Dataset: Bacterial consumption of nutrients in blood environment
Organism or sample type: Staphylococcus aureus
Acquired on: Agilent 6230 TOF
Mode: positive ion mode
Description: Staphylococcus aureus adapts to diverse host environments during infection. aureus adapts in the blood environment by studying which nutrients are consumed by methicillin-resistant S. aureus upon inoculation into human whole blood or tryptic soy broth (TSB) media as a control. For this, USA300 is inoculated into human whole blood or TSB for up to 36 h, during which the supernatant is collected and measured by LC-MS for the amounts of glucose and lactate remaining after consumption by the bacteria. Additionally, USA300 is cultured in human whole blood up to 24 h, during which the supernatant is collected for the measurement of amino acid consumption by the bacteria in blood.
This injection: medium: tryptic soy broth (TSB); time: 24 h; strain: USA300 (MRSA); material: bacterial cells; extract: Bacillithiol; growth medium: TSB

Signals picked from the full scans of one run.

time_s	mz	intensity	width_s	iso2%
354	471.224	8.2e3	13	-
354	240.147	8.1e3	4	-
354	769.310	7.9e3	7	-
354	587.554	7.5e3	15	-
354	497.244	7.3e3	10	-
354	665.429	7.1e3	28	-
354	483.267	6.4e3	4	-
354	679.439	6.1e3	13	-
354	537.541	6.1e3	4	-
354	851.609	5.9e3	6	-
354	536.296	5.9e3	15	-
355	158.097	5.0e4	6	-
355	187.114	4.9e4	6	-
355	273.212	4.5e4	4	-
355	114.070	3.1e4	5	-
355	409.192	3.0e4	8	-
355	297.066	2.7e4	9	-
355	452.208	2.5e4	9	-
355	570.297	1.7e4	9	-
355	759.307	1.7e4	7	-
355	562.372	1.6e4	9	-
355	766.518	1.5e4	9	-
355	470.224	1.4e4	8	-
355	288.165	1.1e4	7	-
355	277.123	9.9e3	8	-
355	276.177	9.9e3	4	-
355	410.202	9.5e3	4	-
355	205.148	8.3e3	5	-
355	436.369	7.6e3	8	-
356	132.091	3.7e4	5	-
356	86.060	2.5e4	10	-
356	480.394	1.2e4	8	-
356	465.248	1.2e4	7	-
356	61.056	9.8e3	7	-
356	524.399	7.8e3	7	-
356	326.177	7.7e3	5	-
356	578.393	7.2e3	201	-
356	413.284	6.7e3	7	-
356	722.504	6.4e3	5	-
356	1134.449	6.0e3	180	-
356	534.307	5.7e3	4	-
357	464.236	3.3e4	9	-
357	203.141	3.2e4	10	-
357	792.546	2.0e4	7	-
357	666.630	1.7e4	6	-
357	340.207	1.7e4	5	-
357	220.153	1.6e4	9	-
357	296.149	1.6e4	5	-
357	177.144	1.6e4	6	-
357	165.122	1.2e4	4	-
357	115.052	1.1e4	6	-
357	217.125	1.1e4	5	-
357	430.254	9.1e3	13	-
357	479.247	9.1e3	8	-
357	135.053	7.8e3	4	-
357	358.226	7.5e3	5	-
357	380.245	6.6e3	4	-
358	192.123	4.2e4	10	-
358	126.067	4.1e4	5	-
358	195.116	3.0e4	5	-
358	338.202	2.6e4	4	-
358	478.234	2.4e4	10	-
358	346.230	2.1e4	11	-
358	246.160	1.8e4	6	-
358	379.313	1.7e4	6	-
358	158.046	1.6e4	6	-
358	55.029	1.6e4	12	-
358	445.093	1.4e4	6	-
358	596.327	1.2e4	8	-
358	224.116	8.5e3	20	-
358	473.344	7.3e3	5	-
358	430.322	6.9e3	22	-
358	501.381	6.1e3	155	-
359	365.149	5.4e4	6	-
359	112.051	3.6e4	7	-
359	569.196	2.8e4	6	-
359	134.080	2.6e4	6	-
359	751.262	2.2e4	5	-
359	189.137	2.0e4	4	-
359	262.186	1.9e4	156	-
359	263.022	1.7e4	7	-
359	933.323	1.6e4	5	-
359	310.207	1.1e4	43	-
359	627.159	1.1e4	5	-
359	170.112	1.0e4	4	-
359	335.144	9.0e3	7	-
359	263.191	8.7e3	10	-
359	482.282	7.8e3	28	-
359	265.019	6.9e3	4	-
360	192.176	3.0e4	6	-
360	331.010	1.2e4	6	-
360	517.375	6.4e3	33	-
360	323.286	6.0e3	4	-
361	143.083	3.1e4	8	-
361	455.117	3.0e4	4	-
361	127.098	2.9e4	6	-
361	263.103	2.4e4	7	-
361	637.183	2.1e4	4	-
361	227.133	1.4e4	8	-
361	196.134	9.5e3	7	-
361	316.103	8.0e3	4	-
361	297.270	6.0e3	4	-
362	175.061	4.6e4	6	-
362	341.038	4.3e4	5	-
362	167.120	3.1e4	6	-
362	192.078	3.0e4	5	-
362	87.092	2.7e4	11	-
362	155.156	2.7e4	7	-
362	183.165	2.5e4	5	-
362	603.346	2.4e4	5	-
362	243.165	2.1e4	5	-
362	409.025	2.0e4	5	-
362	523.104	1.9e4	4	-
362	422.235	1.7e4	6	-
362	266.084	1.3e4	7	-
362	69.045	1.3e4	7	-
362	281.171	1.2e4	5	-
362	222.165	1.2e4	5	-
362	168.120	9.6e3	4	-
362	254.036	9.5e3	5	-
362	398.262	9.0e3	4	-
362	605.347	9.0e3	4	-
362	201.131	7.7e3	4	-
362	136.130	7.0e3	7	-
362	250.181	6.9e3	5	-
362	276.202	6.8e3	8	-
362	87.056	6.5e3	5	-
363	111.090	4.3e4	5	-
363	137.108	4.3e4	5	-
363	129.104	3.1e4	6	-
363	99.091	2.9e4	6	-
363	83.060	2.2e4	9	-
363	114.091	1.1e4	6	-
364	73.076	2.8e4	5	-
364	86.096	2.4e4	4	-
364	378.200	1.9e4	6	-
364	147.110	7.5e3	37	-
365	115.086	3.7e4	6	-
365	132.104	3.1e4	7	-
365	165.110	1.8e4	71	-
365	120.103	9.5e3	8	-
365	269.108	8.1e3	70	-
365	369.254	7.9e3	15	-
365	496.221	7.7e3	5	-
365	189.065	7.0e3	26	-
365	148.040	6.3e3	7	-
366	108.079	1.5e4	12	-
366	216.077	1.0e4	19	-
367	233.093	1.1e4	22	-
368	284.999	1.6e4	91	-
368	141.095	1.2e4	7	-
368	166.094	7.2e3	7	-
368	1153.826	6.4e3	28	-
369	745.908	1.5e4	26	-
370	202.011	2.7e4	21	-
370	609.936	1.9e4	25	-
370	677.922	1.6e4	26	-
370	313.043	1.3e4	18	-
370	881.882	1.2e4	27	-
370	1085.839	7.5e3	25	-
371	473.963	3.0e4	24	-
371	267.984	2.4e4	95	-
371	192.065	2.0e4	22	-
371	517.004	1.3e4	18	-
371	449.018	1.2e4	18	-
371	856.936	7.4e3	19	-
371	924.922	6.6e3	21	-
371	399.204	6.6e3	15	-
371	992.908	5.9e3	19	-
372	337.988	4.0e4	21	-
372	541.949	2.2e4	24	-
372	241.023	1.5e4	127	-
372	813.894	1.3e4	26	-
372	381.031	1.3e4	17	-
372	652.977	9.1e3	20	-
372	720.964	8.4e3	20	-
372	788.949	7.9e3	20	-
373	199.995	5.1e4	126	-
373	405.976	3.6e4	22	-
373	175.049	3.1e4	19	-
373	260.054	6.1e3	20	-
374	103.131	3.7e4	26	-
374	584.991	9.9e3	19	-
374	1017.854	9.0e3	26	-
374	243.038	8.6e3	21	-
375	217.011	3.2e4	128	-
375	949.868	9.7e3	25	-
376	531.921	6.0e3	27	-
376	599.907	6.0e3	25	-
378	463.934	6.4e3	25	-
380	258.039	1.9e4	141	-
381	667.893	6.0e3	27	-
385	126.127	7.2e3	38	-
386	94.065	6.6e3	16	-
386	183.093	6.6e3	9	-
388	341.226	8.3e3	7	-
389	234.127	5.3e4	14	-
389	235.134	8.6e3	17	-
390	251.143	3.6e4	14	-
390	194.106	2.5e4	15	-
390	261.089	1.8e4	19	-
390	174.036	1.0e4	142	-
391	520.351	5.9e3	31	-
396	183.091	6.4e3	15	-
397	352.987	1.1e4	95	-
398	1110.784	1.1e4	51	-
398	679.513	1.1e4	17	-
398	1041.439	1.1e4	33	-
398	1100.756	9.5e3	47	-
399	566.894	4.3e4	57	-
399	634.881	3.6e4	56	-
399	905.456	1.7e4	18	-
399	974.812	1.7e4	51	-
399	566.712	1.0e4	17	-
399	717.475	6.1e3	19	-
399	634.200	5.8e3	16	-
400	532.217	2.9e4	17	-
400	430.240	2.7e4	21	-
400	770.853	2.7e4	52	-
400	464.231	1.6e4	17	-
400	420.892	1.5e4	119	-
400	1042.798	1.4e4	49	-
400	1032.769	1.0e4	48	-
400	600.207	1.0e4	14	-
400	680.497	8.0e3	18	-
400	770.158	7.3e3	63	-
401	498.908	5.2e4	72	-
401	335.972	1.6e4	94	-
401	964.783	1.1e4	50	-
401	363.938	6.2e3	75	-
402	498.725	2.8e4	18	-
402	566.211	2.0e4	17	-
402	692.838	1.4e4	54	-
402	160.100	7.1e3	21	-
402	973.441	6.9e3	19	-
403	358.987	2.5e4	53	-
403	97.014	1.1e4	22	-
403	473.351	7.6e3	154	-
403	399.253	6.4e3	53	-
404	415.049	4.1e4	56	-
404	906.826	1.9e4	51	-
404	352.905	1.6e4	135	-
404	556.865	1.4e4	62	-
404	1168.742	8.8e3	46	-
404	399.205	7.2e3	28	-
404	362.248	6.0e3	16	-
404	183.096	5.8e3	4	-
405	838.839	2.4e4	54	-
405	396.244	1.1e4	17	-
405	418.050	5.9e3	50	-
406	60.072	3.8e4	19	-
406	771.154	5.8e3	67	-
407	624.852	1.3e4	56	-
407	1178.770	9.6e3	48	-
408	702.867	3.2e4	30	-
408	471.112	2.0e4	52	-
408	488.879	1.5e4	65	-
409	760.825	1.3e4	54	-
409	896.797	1.1e4	51	40
410	360.985	1.7e4	54	-
411	217.111	1.7e4	39	-
411	452.196	8.2e3	9	-
412	417.047	2.6e4	55	-
413	619.431	1.1e4	18	-
413	520.343	6.2e3	11	-
414	914.620	6.7e3	34	-
414	183.092	6.5e3	14	-
415	113.107	7.7e3	73	-
415	185.167	6.6e3	39	-
416	828.811	1.2e4	52	-
416	147.109	7.6e3	13	-
417	210.119	5.8e3	71	-
418	416.052	9.1e3	54	-
418	413.329	6.6e3	68	-
419	473.110	1.3e4	51	-
422	237.127	3.3e4	23	-
422	247.079	1.5e4	28	-
422	216.149	6.7e3	19	-
423	72.081	8.4e3	150	-
423	399.205	6.4e3	20	-
423	208.070	6.0e3	76	-
424	220.111	4.8e4	32	-
426	217.116	1.6e4	30	-
426	284.917	9.1e3	139	-
429	230.150	5.4e4	63	-
429	143.080	7.8e3	20	-
430	231.148	9.7e3	39	-
431	928.635	7.3e3	49	-
433	523.230	1.6e4	12	24
436	956.670	7.3e3	55	-
440	431.991	3.1e4	15	-
440	771.921	8.7e3	18	-
440	839.907	8.2e3	17	-
440	625.921	6.3e3	18	-
440	315.062	6.1e3	32	-
440	693.908	6.1e3	17	-
440	83.052	6.0e3	8	-
441	242.094	2.5e4	12	-
441	216.928	1.9e4	140	-
441	567.964	1.7e4	16	-
441	269.103	8.5e3	8	-
441	353.976	8.4e3	16	-
441	218.925	7.0e3	138	-
441	907.893	6.4e3	17	-
442	433.061	2.6e4	11	-
442	501.048	1.8e4	11	-
442	269.055	1.7e4	13	-
442	569.034	1.7e4	11	-
442	635.950	1.3e4	16	-
442	556.095	1.2e4	15	-
442	703.936	1.0e4	18	-
442	276.125	9.2e3	12	-
442	571.172	8.7e3	8	-
442	705.005	8.6e3	12	-
442	772.990	8.1e3	11	-
442	421.962	7.8e3	16	-
442	639.156	6.7e3	8	-
442	840.975	5.8e3	13	-
443	298.148	5.0e4	13	-
443	274.034	4.9e4	13	-
443	297.085	4.0e4	10	-
443	364.004	4.0e4	14	-
443	259.109	3.0e4	12	-
443	499.978	2.3e4	15	-
443	365.074	2.3e4	11	-
443	502.118	1.4e4	9	-
443	570.104	1.3e4	9	-
443	286.070	1.3e4	12	-
443	637.020	1.2e4	11	-
443	638.090	1.1e4	9	-
443	625.153	1.1e4	11	-
443	693.137	9.7e3	11	-
443	624.081	9.6e3	15	-
443	264.005	9.0e3	14	-
443	489.949	8.2e3	15	-
443	706.075	8.1e3	9	-
443	354.176	7.6e3	13	-
443	761.123	7.2e3	12	-
443	707.146	7.0e3	7	-
443	774.062	6.6e3	7	-
443	434.132	6.6e3	10	-
444	420.122	2.2e4	14	-
444	488.108	1.5e4	13	-
444	353.127	9.5e3	17	-
444	275.053	8.3e3	97	-
444	557.173	7.4e3	11	-
444	557.935	6.7e3	16	-
444	762.188	5.8e3	8	-
445	118.090	2.2e4	9	-
445	692.068	6.1e3	15	-
446	283.077	4.8e4	74	-
447	351.064	3.5e4	66	-
447	324.103	2.4e4	78	-
447	186.118	6.2e3	12	-
449	419.051	2.7e4	67	-
449	341.119	1.6e4	79	-
449	284.082	6.2e3	71	-
450	487.039	1.4e4	65	-
451	399.204	6.6e3	8	-
452	133.064	1.5e4	11	-
452	555.025	1.0e4	63	-
452	133.007	8.3e3	141	-
452	177.029	7.9e3	14	-
452	623.012	7.7e3	60	-
453	399.253	5.9e3	8	-
454	349.190	1.5e4	147	-
455	974.812	6.6e3	21	-
456	690.998	6.1e3	60	-
457	97.019	1.3e4	36	-
457	440.220	1.3e4	134	-
458	305.164	1.9e4	150	-
459	473.110	1.1e4	63	-
459	437.243	6.8e3	54	-
459	441.227	6.5e3	55	-
460	167.096	2.0e4	61	-
461	203.188	2.6e4	58	-
461	165.073	2.5e4	9	-
461	83.057	1.1e4	32	-
462	558.862	8.2e3	16	-
462	75.059	6.9e3	11	-
463	143.082	2.1e4	18	-
463	457.355	6.3e3	119	-
464	458.387	7.4e3	142	-
466	206.085	7.2e3	10	-
469	395.010	9.4e3	14	-
470	327.022	1.4e4	15	-
471	259.035	1.5e4	16	-
471	210.117	9.2e3	53	-
471	232.073	7.9e3	13	-
471	562.246	5.9e3	147	-
472	191.048	3.7e4	19	-
472	252.141	1.2e4	39	-
472	462.997	7.0e3	14	-
473	385.164	8.0e3	162	-
473	130.053	7.8e3	13	-
475	169.090	3.0e4	41	-
477	370.059	7.0e3	18	-
478	392.045	6.2e3	18	-
480	183.092	1.0e4	66	-
481	312.118	8.6e3	66	-
